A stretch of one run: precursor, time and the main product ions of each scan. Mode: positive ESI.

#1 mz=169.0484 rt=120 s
91.045 27
109.038 32
111.052 21
126.024 26
141.031 28
141.056 100
141.830 19
151.072 6

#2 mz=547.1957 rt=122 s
233.074 15
337.104 100
338.108 23

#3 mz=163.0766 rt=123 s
105.030 29
163.073 100

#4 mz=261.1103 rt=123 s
97.040 7
105.034 12
163.113 4
181.127 5
189.117 9
194.900 3
200.087 6
205.080 6
215.052 7
217.123 3
219.086 7
225.117 6
235.050 8
242.155 4
243.126 5
245.236 8
251.065 3
251.094 7
261.114 100

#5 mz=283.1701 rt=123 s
76.899 17
83.092 43
97.055 39
103.078 63
109.099 58
133.089 61
153.088 56
157.136 45
163.154 100
171.138 31
177.113 23
181.160 34
191.169 41
195.138 50
210.152 53
217.113 34
223.199 13
237.058 21
239.056 61
241.218 12
248.204 43
250.106 46
256.054 54
265.146 37
265.248 86
266.262 36
281.116 29
281.209 18

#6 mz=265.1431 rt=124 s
94.054 45
97.029 37
111.042 56
123.120 62
139.046 49
146.104 72
149.090 43
159.077 81
159.129 45
161.053 48
161.098 56
162.108 35
165.088 69
167.101 42
168.031 50
171.062 40
171.090 37
173.098 100
173.129 43
175.118 41
176.078 35
177.012 36
187.054 36
187.108 91
192.142 35
193.077 47
199.120 37
201.120 98
203.099 35
205.134 39
207.094 35
220.147 37
230.064 47
247.121 93
262.033 46
263.121 37

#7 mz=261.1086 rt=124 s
98.972 63
105.037 100
158.980 48
203.035 82
211.102 63
227.942 22
238.947 87
242.082 83
243.129 68
243.168 80
244.117 40
244.168 40
247.138 56
251.081 37

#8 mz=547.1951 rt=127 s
233.076 18
337.105 100
338.109 26

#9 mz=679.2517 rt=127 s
337.103 38
338.113 10
365.136 100
366.141 20

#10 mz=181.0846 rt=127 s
101.051 14
159.951 22
159.977 14
161.042 23
177.971 10
181.081 100

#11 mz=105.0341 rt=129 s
105.036 100
105.071 14

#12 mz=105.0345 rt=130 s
96.648 6
105.032 100

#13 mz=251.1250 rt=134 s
91.055 62
103.059 53
127.084 65
178.987 33
213.057 100
214.977 16
215.067 43
228.948 63
233.120 50
235.110 49
246.047 29

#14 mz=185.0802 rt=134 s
123.061 10
125.064 11
141.057 11
147.891 9
153.038 25
153.055 25
155.063 9
159.975 6
166.111 8
167.078 22
180.009 12
185.077 100

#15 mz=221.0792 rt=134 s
95.082 100
161.114 100
167.038 64
173.063 84

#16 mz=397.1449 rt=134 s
149.059 6
163.077 5
167.074 6
171.099 5
177.092 13
186.090 5
191.056 3
200.178 6
203.997 6
209.080 7
209.922 2
210.049 3
210.941 3
234.081 12
235.096 13
236.098 17
249.068 6
253.137 6
267.024 6
268.071 4
295.051 6
305.153 7
307.090 7
317.085 3
333.087 8
337.102 14
343.189 3
357.831 5
364.102 8
372.059 3
384.128 6
395.143 4
395.174 7
397.145 100

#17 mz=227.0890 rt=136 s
105.023 8
135.043 18
137.051 16
152.032 27
153.078 16
166.062 24
166.898 23
167.036 22
167.074 100
168.190 7
169.049 5
175.115 19
179.068 20
181.115 29
182.088 29
183.069 22
184.069 19
195.056 15
195.071 20
199.090 20
207.941 5
209.086 44
209.114 18
209.157 17
211.110 21
211.135 24
219.028 19

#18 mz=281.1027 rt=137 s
95.089 61
99.040 55
111.084 68
115.117 63
121.100 55
127.039 50
139.110 56
143.103 42
153.034 41
153.157 56
167.146 42
169.048 66
169.192 55
171.057 46
175.112 50
176.072 54
191.182 100
197.077 42
197.162 48
199.172 62
201.098 52
207.103 47
209.179 46
227.204 41
245.009 41
247.212 40
247.239 60
261.126 45
262.146 45
263.076 82
264.095 40
264.249 46
265.154 58
268.039 59
270.033 61
274.132 53

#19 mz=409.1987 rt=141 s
105.023 4
127.045 7
209.049 4
237.065 7
237.102 6
241.097 7
246.138 5
264.080 5
273.023 4
273.066 5
291.136 3
321.204 5
340.220 3
347.061 3
347.083 6
357.235 3
359.097 4
363.130 3
365.161 4
366.112 6
372.197 4
377.182 5
385.219 1
391.182 16
397.108 3
407.043 4
407.076 2
407.191 21
409.195 100

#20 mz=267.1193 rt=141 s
109.060 5
137.084 10
167.061 6
167.143 14
171.089 18
191.059 10
196.810 3
203.054 10
207.075 10
207.133 7
209.083 10
221.061 4
225.061 8
231.050 8
235.065 12
240.030 11
241.039 9
249.061 10
249.124 12
251.088 8
257.062 5
265.098 12
265.182 8
267.123 100

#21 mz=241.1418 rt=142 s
126.040 9
126.054 8
141.079 8
151.096 9
153.088 25
155.106 5
176.097 8
180.071 7
181.040 11
181.082 14
185.071 13
193.124 9
195.078 8
195.149 6
197.044 9
199.008 11
207.065 13
225.148 22
241.140 100

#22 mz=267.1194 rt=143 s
95.088 7
97.097 11
117.071 7
137.011 6
157.112 1
159.117 9
165.054 5
171.064 5
175.978 7
177.016 2
182.090 3
187.071 9
189.103 7
204.074 9
205.169 5
219.987 3
249.108 16
249.147 10
250.106 6
251.020 9
251.111 5
251.159 15
261.040 6
265.243 10
267.119 100

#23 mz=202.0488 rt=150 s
125.093 5
141.095 22
171.029 11
183.089 10
183.129 7
185.046 6
185.092 6
185.115 15
187.106 14
202.049 100

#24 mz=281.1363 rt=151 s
89.058 8
129.100 5
151.076 5
155.042 7
163.068 4
165.150 5
167.074 4
171.145 5
177.169 6
181.088 6
193.153 5
194.982 4
199.172 6
203.085 8
205.090 4
205.184 8
209.074 9
211.121 8
219.125 7
233.202 5
237.145 6
245.216 6
247.123 6
247.235 8
262.105 7
263.089 5
263.119 6
263.180 4
265.135 11
265.241 11
265.260 15
273.140 4
275.129 4
279.094 5
279.122 8
281.137 100

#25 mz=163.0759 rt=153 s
105.032 31
121.105 10
123.022 6
145.132 6
163.079 100

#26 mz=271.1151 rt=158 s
85.056 19
101.056 11
121.104 29
134.046 28
149.067 44
149.103 18
165.073 27
168.056 19
177.160 20
181.028 33
191.103 28
193.128 46
196.997 16
209.110 23
210.998 17
211.141 19
213.106 8
217.125 32
219.103 19
219.131 30
229.007 20
229.216 15
231.046 23
233.111 16
235.137 17
235.169 23
247.005 24
247.030 100
248.004 21
248.031 23
249.066 28
251.005 17
255.095 28
265.021 33
266.046 24
267.026 27

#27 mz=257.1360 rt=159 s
95.089 4
99.045 5
100.033 5
106.035 7
109.101 5
111.085 7
127.079 4
127.094 7
154.056 4
165.082 4
180.133 5
184.071 8
186.116 3
198.182 5
211.195 1
215.045 3
215.127 4
221.069 4
231.037 2
238.161 3
238.226 4
239.110 7
239.170 4
240.174 3
249.052 5
251.068 2
257.135 100

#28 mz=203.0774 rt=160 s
95.075 52
157.124 52
163.989 17
184.143 100

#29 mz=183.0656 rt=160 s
95.048 20
99.005 9
121.072 11
123.047 17
123.072 6
124.046 9
125.058 7
140.050 12
141.960 8
150.053 12
154.057 5
155.066 39
159.962 8
159.976 12
165.082 7
166.082 2
177.975 8
180.200 3
183.068 100

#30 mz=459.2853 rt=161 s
87.035 79
87.052 75
123.120 49
133.061 99
133.093 76
143.090 58
177.110 88
178.064 57
181.065 54
189.074 72
203.074 42
215.022 53
221.109 59
234.080 41
243.143 53
247.080 60
249.109 97
261.113 49
263.061 54
265.068 49
267.153 43
268.161 51
275.098 51
283.171 42
285.048 44
297.021 43
297.110 67
298.093 46
301.077 42
326.170 49
371.224 67
415.262 100
419.047 48
439.221 55
449.091 58
457.179 48

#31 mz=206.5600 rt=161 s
105.031 100
149.100 90
171.097 93
189.081 57
201.079 55

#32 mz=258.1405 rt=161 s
99.075 55
105.039 66
109.023 72
109.103 46
125.095 90
136.944 36
137.126 56
139.075 61
141.087 61
142.926 37
143.106 42
149.099 48
157.085 64
167.066 53
177.052 44
180.121 62
181.058 91
197.010 100
198.184 41
199.052 53
199.089 85
207.136 40
209.114 52
216.047 58
216.089 45
217.072 68
223.067 34
223.122 39
225.123 39
233.062 74
239.050 46
239.125 97
241.122 78
241.157 45
251.041 49
256.250 41

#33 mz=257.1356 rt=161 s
105.033 21
106.041 22
117.054 15
121.106 15
151.100 6
163.072 24
165.099 17
166.086 23
168.098 11
173.133 19
179.004 13
181.056 11
186.193 9
187.045 16
196.108 14
197.028 24
198.184 17
199.089 10
199.113 35
203.145 23
205.125 10
213.187 11
215.006 33
217.018 13
217.240 6
223.059 31
223.091 16
233.033 19
234.047 17
235.089 13
238.139 4
255.218 12
257.133 100

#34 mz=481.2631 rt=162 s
103.044 40
163.041 34
175.062 32
175.078 29
185.076 32
189.094 31
205.086 80
206.076 31
207.100 100
209.087 42
219.103 36
220.107 53
225.087 33
233.089 28
233.113 49
241.061 30
249.059 36
249.104 37
259.087 33
261.111 29
267.104 42
267.155 68
269.151 53
275.120 30
285.114 51
297.082 31
303.112 80
308.139 32
319.127 36
321.135 48
339.138 45
353.984 32
368.021 36
444.318 33
465.139 32
465.172 82

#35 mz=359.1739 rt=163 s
105.037 7
106.037 9
130.085 11
135.086 5
149.053 7
162.032 9
163.022 13
163.053 25
163.074 100
163.149 6
173.087 9
177.053 5
181.082 10
189.091 5
193.105 7
198.084 5
208.102 7
217.071 11
225.065 5
233.068 8
235.085 15
235.109 9
236.076 7
237.007 5
243.134 6
271.121 6
281.019 8
293.088 7
313.141 14
325.096 6
331.089 7
335.192 5
339.101 5
339.172 6
343.184 8
357.169 9

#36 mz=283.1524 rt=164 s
84.055 43
93.073 47
97.031 49
97.062 94
97.102 38
98.102 44
99.049 56
121.100 44
123.086 35
126.105 34
127.151 35
139.102 44
153.082 36
153.123 40
156.109 38
181.153 38
183.032 46
185.080 35
185.156 36
195.118 39
195.177 39
197.089 41
225.017 39
227.166 36
229.104 41
232.994 37
239.132 44
243.237 37
247.246 100
251.083 41
251.129 41
261.032 71
265.121 50
265.252 82
266.250 34
281.131 76

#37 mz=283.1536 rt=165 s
85.104 27
95.091 12
97.996 10
99.042 12
101.058 12
111.043 17
111.119 10
135.112 25
139.100 11
143.114 17
147.034 13
149.134 10
161.067 12
177.125 12
181.055 10
181.141 16
183.103 13
185.148 10
188.115 13
189.101 13
192.079 11
203.082 10
223.093 12
233.069 10
240.993 13
247.210 21
251.116 24
265.107 17
265.149 27
265.203 11
265.243 14
266.244 18
273.142 12
281.104 21
281.138 60
283.149 100

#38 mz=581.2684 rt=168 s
167.072 6
181.043 4
235.072 5
261.112 5
265.097 19
265.145 28
266.142 8
267.117 15
267.154 80
268.122 4
268.170 9
269.130 4
325.098 5
337.033 7
337.103 100
337.191 5
337.995 4
338.111 24
339.098 6
339.144 4
340.137 5
365.143 6
368.155 4
417.153 6
579.177 4
579.213 5

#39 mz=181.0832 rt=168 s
120.093 17
121.068 18
123.049 19
142.026 12
159.973 12
174.942 13
179.098 9
181.083 100

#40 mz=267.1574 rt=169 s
159.073 10
166.084 6
171.082 4
187.076 5
192.099 4
205.100 7
206.088 5
237.108 5
249.112 100
250.119 7
265.132 11
267.155 82

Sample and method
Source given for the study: environmental samples
Mass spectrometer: maXis
Sample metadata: treatment: cadaver decomposition; material: soil swab near human cadaver; setting: temperate forest facility; method: reverse phase C18, positive ESI, maXis II
Data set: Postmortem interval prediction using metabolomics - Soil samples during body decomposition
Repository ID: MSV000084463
